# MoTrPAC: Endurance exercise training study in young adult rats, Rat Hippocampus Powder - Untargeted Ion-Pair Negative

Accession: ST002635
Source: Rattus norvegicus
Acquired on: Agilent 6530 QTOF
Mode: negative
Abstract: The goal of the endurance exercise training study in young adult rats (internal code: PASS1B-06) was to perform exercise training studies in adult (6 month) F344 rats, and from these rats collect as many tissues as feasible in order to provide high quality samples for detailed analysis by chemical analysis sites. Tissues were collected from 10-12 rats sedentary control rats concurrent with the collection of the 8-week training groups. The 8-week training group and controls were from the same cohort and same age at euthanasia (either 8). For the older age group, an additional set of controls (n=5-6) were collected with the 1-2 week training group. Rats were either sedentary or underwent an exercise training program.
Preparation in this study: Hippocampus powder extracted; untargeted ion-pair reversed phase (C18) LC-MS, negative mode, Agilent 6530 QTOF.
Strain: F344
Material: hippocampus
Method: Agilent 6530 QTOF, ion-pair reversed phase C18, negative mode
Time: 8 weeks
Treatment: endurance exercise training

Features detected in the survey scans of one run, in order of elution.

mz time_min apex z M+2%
615.032 13.38 2.1e3 - -
609.029 13.38 1.8e3 - -
649.037 13.38 1.7e3 - -
834.054 13.38 1.6e3 - -
599.016 13.38 1.5e3 - -
672.048 13.38 1.5e3 - -
511.019 13.38 1.5e3 - -
597.033 13.38 1.5e3 - -
901.058 13.38 1.4e3 - -
557.006 13.38 1.3e3 - -
985.007 13.38 1.3e3 - -
648.038 13.38 1.2e3 - -
692.042 13.38 1.1e3 - -
399.321 13.38 1.1e3 - -
661.035 13.40 2.4e3 - -
813.043 13.40 2.3e3 - -
683.036 13.40 2.3e3 1 -
801.038 13.40 2.2e3 - -
855.049 13.40 2.1e3 - -
841.045 13.40 1.9e3 - -
625.023 13.40 1.9e3 - -
875.041 13.40 1.8e3 - -
469.027 13.40 1.7e3 - -
731.045 13.40 1.7e3 1 -
893.048 13.40 1.6e3 - -
863.046 13.40 1.5e3 - -
585.026 13.40 1.5e3 - -
840.045 13.40 1.3e3 - -
744.042 13.40 1.2e3 - -
547.021 13.40 1.2e3 - -
682.026 13.40 1.2e3 - -
858.047 13.40 1.2e3 - -
923.064 13.40 1.1e3 - -
854.054 13.40 1.1e3 - -
714.039 13.40 1.1e3 - -
784.043 13.40 1.0e3 - -
830.034 13.40 9.8e2 - -
781.044 13.42 2.6e3 - -
619.020 13.42 2.4e3 - -
671.033 13.42 1.9e3 - -
887.052 13.42 1.8e3 - -
587.020 13.42 1.5e3 - -
714.027 13.42 1.3e3 - -
724.048 13.42 1.2e3 - -
660.035 13.42 1.2e3 - -
638.032 13.42 1.1e3 - -
688.025 13.42 1.1e3 - -
707.041 13.43 2.4e3 1 101
665.036 13.43 2.3e3 1 82
819.045 13.43 2.2e3 - -
611.028 13.43 2.1e3 - -
458.239 13.43 1.9e3 - -
915.068 13.43 1.9e3 - -
551.030 13.43 1.8e3 - -
877.060 13.43 1.8e3 - -
891.055 13.43 1.7e3 - -
909.059 13.43 1.7e3 - -
449.150 13.43 1.4e3 - -
617.023 13.43 1.4e3 - -
738.041 13.43 1.3e3 - -
969.053 13.43 1.1e3 - -
650.029 13.43 1.1e3 - -
816.039 13.43 1.1e3 - -
727.036 13.45 2.5e3 - -
769.037 13.45 2.4e3 - -
807.048 13.45 2.2e3 - -
643.035 13.45 2.1e3 1 -
633.030 13.45 2.0e3 - -
871.050 13.45 1.7e3 1 -
873.060 13.45 1.7e3 - -
718.041 13.45 1.6e3 - -
788.044 13.45 1.6e3 - -
929.054 13.45 1.4e3 - -
555.353 13.47 2.7e3 - -
711.039 13.47 2.4e3 - -
835.047 13.47 2.4e3 - -
693.043 13.47 2.3e3 - -
803.051 13.47 2.3e3 - -
863.055 13.47 2.0e3 - -
703.045 13.47 1.9e3 - -
911.054 13.47 1.6e3 - -
636.018 13.47 1.6e3 - -
877.046 13.47 1.5e3 - -
621.038 13.47 1.5e3 - -
704.037 13.47 1.3e3 - -
664.027 13.47 1.2e3 - -
715.039 13.48 2.8e3 1 84
695.034 13.48 2.7e3 - -
817.049 13.48 2.3e3 - -
837.052 13.48 2.2e3 1 -
691.038 13.48 2.2e3 - -
316.921 13.48 2.2e3 - -
735.035 13.48 2.1e3 - -
865.059 13.48 1.9e3 1 -
792.053 13.48 1.7e3 - -
903.057 13.48 1.6e3 - -
889.057 13.48 1.5e3 - -
736.049 13.48 1.5e3 - -
603.030 13.48 1.4e3 - -
700.038 13.48 1.2e3 - -
513.993 13.48 1.1e3 - -
724.033 13.48 1.1e3 - -
802.058 13.48 1.1e3 - -
805.046 13.50 2.8e3 - -
709.032 13.50 2.4e3 - -
761.044 13.50 2.4e3 - -
829.043 13.50 2.0e3 - -
785.056 13.50 2.0e3 - -
647.032 13.50 1.8e3 - -
641.031 13.50 1.8e3 1 -
627.032 13.50 1.8e3 - -
841.053 13.50 1.7e3 - -
826.046 13.50 1.7e3 - -
742.048 13.50 1.6e3 - -
796.050 13.50 1.5e3 - -
975.064 13.50 1.4e3 - -
921.059 13.50 1.3e3 - -
925.052 13.50 1.2e3 - -
947.060 13.50 1.2e3 - -
402.296 13.50 1.0e3 - -
115.920 13.50 1.0e3 - -
876.047 13.50 1.0e3 - -
747.040 13.52 3.1e3 - -
775.040 13.52 2.6e3 - -
831.046 13.52 2.6e3 - -
723.041 13.52 2.6e3 - -
851.044 13.52 2.5e3 - -
713.037 13.52 2.5e3 - -
486.876 13.52 2.4e3 - -
859.049 13.52 2.3e3 - -
819.049 13.52 2.3e3 - -
719.040 13.52 2.3e3 - -
869.049 13.52 2.2e3 - -
613.028 13.52 1.7e3 - -
883.055 13.52 1.7e3 - -
885.054 13.52 1.7e3 - -
674.049 13.52 1.6e3 - -
939.067 13.52 1.4e3 - -
609.021 13.52 1.3e3 - -
941.075 13.52 1.2e3 - -
967.050 13.52 1.0e3 - -
600.015 13.52 9.8e2 - -
739.042 13.53 2.9e3 - -
779.050 13.53 2.6e3 1 -
725.039 13.53 2.6e3 - -
823.052 13.53 2.5e3 - -
753.043 13.53 2.5e3 - -
799.047 13.53 2.3e3 - -
749.043 13.53 2.2e3 - -
657.037 13.53 2.0e3 - -
845.051 13.53 2.0e3 - -
702.048 13.53 1.9e3 - -
853.053 13.53 1.9e3 - -
635.021 13.53 1.9e3 - -
766.042 13.53 1.7e3 - -
678.034 13.53 1.6e3 - -
685.026 13.53 1.6e3 - -
919.062 13.53 1.6e3 - -
858.064 13.53 1.5e3 - -
676.042 13.53 1.3e3 - -
555.014 13.53 1.3e3 - -
630.029 13.53 1.2e3 - -
569.015 13.53 1.2e3 - -
607.024 13.53 1.1e3 - -
743.040 13.55 2.7e3 - -
811.048 13.55 2.7e3 - -
771.044 13.55 2.7e3 - -
791.045 13.55 2.5e3 - -
793.046 13.55 2.3e3 - -
741.040 13.55 2.3e3 - -
721.035 13.55 2.3e3 - -
809.048 13.55 2.3e3 1 -
897.053 13.55 1.9e3 - -
643.022 13.55 1.8e3 - -
875.053 13.55 1.7e3 - -
899.063 13.55 1.7e3 - -
706.043 13.55 1.6e3 - -
692.039 13.55 1.5e3 - -
893.062 13.55 1.5e3 - -
659.031 13.55 1.4e3 - -
784.053 13.55 1.4e3 - -
666.035 13.55 1.4e3 - -
860.041 13.55 1.4e3 - -
935.057 13.55 1.3e3 - -
553.023 13.55 1.2e3 - -
878.065 13.55 1.2e3 - -
591.029 13.55 1.0e3 - -
967.072 13.55 1.0e3 - -
961.056 13.55 9.9e2 - -
787.046 13.57 2.9e3 - -
825.052 13.57 2.6e3 - -
737.039 13.57 2.4e3 - -
763.037 13.57 2.4e3 1 -
779.041 13.57 2.3e3 - -
833.051 13.57 2.3e3 - -
731.031 13.57 2.3e3 1 -
675.028 13.57 2.1e3 - -
867.055 13.57 2.1e3 - -
861.052 13.57 2.1e3 1 -
735.042 13.57 2.1e3 - -
849.056 13.57 2.1e3 - -
804.055 13.57 1.8e3 - -
895.054 13.57 1.6e3 - -
917.052 13.57 1.6e3 - -
597.022 13.57 1.6e3 - -
734.049 13.57 1.5e3 - -
579.024 13.57 1.5e3 - -
660.041 13.57 1.4e3 - -
710.036 13.57 1.4e3 - -
696.036 13.57 1.4e3 - -
554.006 13.57 1.3e3 - -
583.020 13.57 1.2e3 - -
945.064 13.57 1.1e3 - -
634.036 13.57 1.1e3 - -
720.041 13.57 1.0e3 - -
447.134 13.58 3.7e3 - -
631.025 13.58 2.7e3 - -
847.051 13.58 2.6e3 - -
821.050 13.58 2.6e3 - -
803.041 13.58 2.5e3 - -
797.049 13.58 2.5e3 1 -
667.026 13.58 2.3e3 - -
679.035 13.58 2.3e3 1 96
851.056 13.58 2.0e3 - -
621.025 13.58 1.9e3 - -
879.055 13.58 1.8e3 1 -
778.048 13.58 1.6e3 - -
728.038 13.58 1.6e3 - -
776.043 13.58 1.5e3 - -
551.022 13.58 1.3e3 - -
581.031 13.58 1.3e3 - -
646.035 13.58 1.3e3 - -
532.112 13.58 1.2e3 - -
828.061 13.58 1.1e3 - -
617.086 13.58 1.1e3 - -
668.040 13.58 1.1e3 - -
561.015 13.58 1.0e3 - -
892.051 13.58 1.0e3 - -
733.037 13.60 2.6e3 - -
701.035 13.60 2.5e3 - -
801.048 13.60 2.5e3 - -
449.148 13.60 2.3e3 - -
795.048 13.60 2.3e3 - -
953.044 13.60 2.2e3 - -
605.011 13.60 2.0e3 - -
768.055 13.60 1.7e3 - -
698.047 13.60 1.6e3 - -
808.045 13.60 1.3e3 - -
913.053 13.60 1.3e3 - -
959.069 13.60 1.2e3 - -
1062.020 13.62 3.8e3 - -
783.046 13.62 3.0e3 - -
789.046 13.62 2.9e3 - -
765.039 13.62 2.6e3 - -
769.048 13.62 2.5e3 - -
966.006 13.62 2.0e3 - -
746.046 13.62 1.6e3 - -
756.045 13.62 1.6e3 - -
907.055 13.62 1.3e3 - -
874.050 13.62 1.2e3 - -
909.072 13.62 1.2e3 - -
683.031 13.63 2.6e3 - -
827.047 13.63 2.4e3 - -
687.035 13.63 2.2e3 1 -
651.031 13.63 1.9e3 - -
872.053 13.63 1.6e3 - -
754.047 13.63 1.6e3 - -
611.024 13.63 1.5e3 - -
824.047 13.63 1.5e3 - -
854.046 13.63 1.2e3 - -
553.013 13.63 1.2e3 - -
918.060 13.63 1.1e3 - -
751.038 13.65 3.0e3 - -
839.047 13.65 2.5e3 - -
663.030 13.65 2.3e3 - -
831.053 13.65 2.2e3 - -
815.051 13.65 2.2e3 - -
693.030 13.65 2.1e3 - -
857.055 13.65 2.1e3 - -
748.038 13.65 2.1e3 - -
722.047 13.65 1.9e3 - -
794.054 13.65 1.9e3 - -
712.045 13.65 1.5e3 - -
957.064 13.65 1.1e3 - -
636.019 13.65 1.1e3 - -
668.054 13.65 1.1e3 - -
920.055 13.65 1.0e3 - -
445.199 13.67 3.3e3 - -
777.040 13.67 2.8e3 - -
745.032 13.67 2.6e3 - -
773.042 13.67 2.5e3 - -
767.043 13.67 2.2e3 - -
651.023 13.67 2.1e3 - -
835.053 13.67 2.1e3 - -
677.033 13.67 2.0e3 - -
869.059 13.67 1.9e3 - -
694.047 13.67 1.8e3 - -
714.037 13.67 1.7e3 - -
901.055 13.67 1.6e3 1 -
730.042 13.67 1.5e3 - -
700.033 13.67 1.4e3 - -
852.055 13.67 1.3e3 - -
898.069 13.67 1.2e3 - -
928.069 13.67 1.1e3 - -
362.159 13.68 3.4e3 - -
277.180 13.68 3.2e3 - -
757.043 13.68 2.8e3 1 102
779.046 13.68 2.5e3 - -
775.045 13.68 2.4e3 1 -
697.042 13.68 2.1e3 - -
849.064 13.68 2.1e3 - -
853.044 13.68 2.0e3 - -
359.184 13.68 1.8e3 - -
847.056 13.68 1.7e3 - -
748.051 13.68 1.6e3 - -
770.051 13.68 1.5e3 - -
954.059 13.68 1.3e3 - -
838.064 13.68 1.3e3 - -
617.011 13.68 1.3e3 - -
549.015 13.68 1.2e3 - -
943.072 13.68 1.2e3 - -
143.992 13.68 1.1e3 - -
654.022 13.68 1.0e3 - -
829.054 13.70 2.3e3 1 -
795.035 13.70 2.1e3 - -
792.043 13.70 2.0e3 - -
764.052 13.70 1.8e3 - -
790.051 13.70 1.7e3 - -
788.046 13.70 1.7e3 - -
820.053 13.70 1.6e3 - -
740.042 13.70 1.6e3 - -
671.023 13.70 1.6e3 - -
796.058 13.70 1.5e3 - -
444.163 13.70 1.5e3 - -
877.056 13.70 1.3e3 - -
914.067 13.70 1.3e3 - -
919.046 13.70 1.2e3 - -
680.028 13.70 1.2e3 - -
902.076 13.70 9.9e2 - -
755.043 13.72 2.3e3 - -
843.051 13.72 2.1e3 - -
737.026 13.72 1.8e3 - -
721.033 13.72 1.8e3 - -
762.048 13.72 1.8e3 - -
808.055 13.72 1.6e3 - -
832.052 13.72 1.5e3 - -
782.051 13.72 1.4e3 - -
732.058 13.72 1.4e3 - -
742.041 13.72 1.3e3 - -
653.027 13.72 1.3e3 - -
937.057 13.72 9.9e2 - -
798.050 13.73 1.9e3 - -
744.046 13.73 1.7e3 - -
710.046 13.73 1.4e3 - -
917.071 13.73 1.4e3 - -
734.041 13.73 1.3e3 - -
880.068 13.73 1.3e3 - -
662.030 13.73 1.2e3 - -
629.018 13.73 1.2e3 - -
931.060 13.73 1.2e3 - -
607.012 13.73 1.2e3 - -
732.045 13.73 1.1e3 - -
593.013 13.73 1.0e3 - -
571.853 13.75 3.3e3 - -
757.525 13.75 3.1e3 1 -
727.031 13.75 2.4e3 - -
715.032 13.75 2.2e3 1 -
818.054 13.75 1.7e3 - -
772.051 13.75 1.7e3 - -
655.017 13.75 1.6e3 - -
860.062 13.75 1.5e3 - -
708.041 13.75 1.4e3 - -
780.041 13.75 1.4e3 - -
846.049 13.75 1.3e3 - -
913.069 13.75 1.3e3 - -
445.304 13.75 1.1e3 - -
597.014 13.75 1.1e3 - -
666.041 13.75 1.0e3 - -
621.362 13.77 5.1e3 1 -
525.343 13.77 4.0e3 1 -
796.496 13.77 3.0e3 - -
995.657 13.77 2.4e3 - -
803.045 13.77 2.2e3 - -
782.480 13.77 2.1e3 - -
713.028 13.77 2.1e3 - -
806.049 13.77 2.0e3 - -
763.028 13.77 1.9e3 - -
788.060 13.77 1.8e3 - -
839.059 13.77 1.8e3 - -
822.058 13.77 1.7e3 - -
804.526 13.77 1.6e3 - -
844.068 13.77 1.6e3 - -
829.067 13.77 1.6e3 - -
814.047 13.77 1.6e3 - -
752.048 13.77 1.5e3 - -
826.046 13.77 1.5e3 - -
816.041 13.77 1.5e3 - -
856.064 13.77 1.4e3 - -
864.065 13.77 1.4e3 - -
685.040 13.77 1.4e3 - -
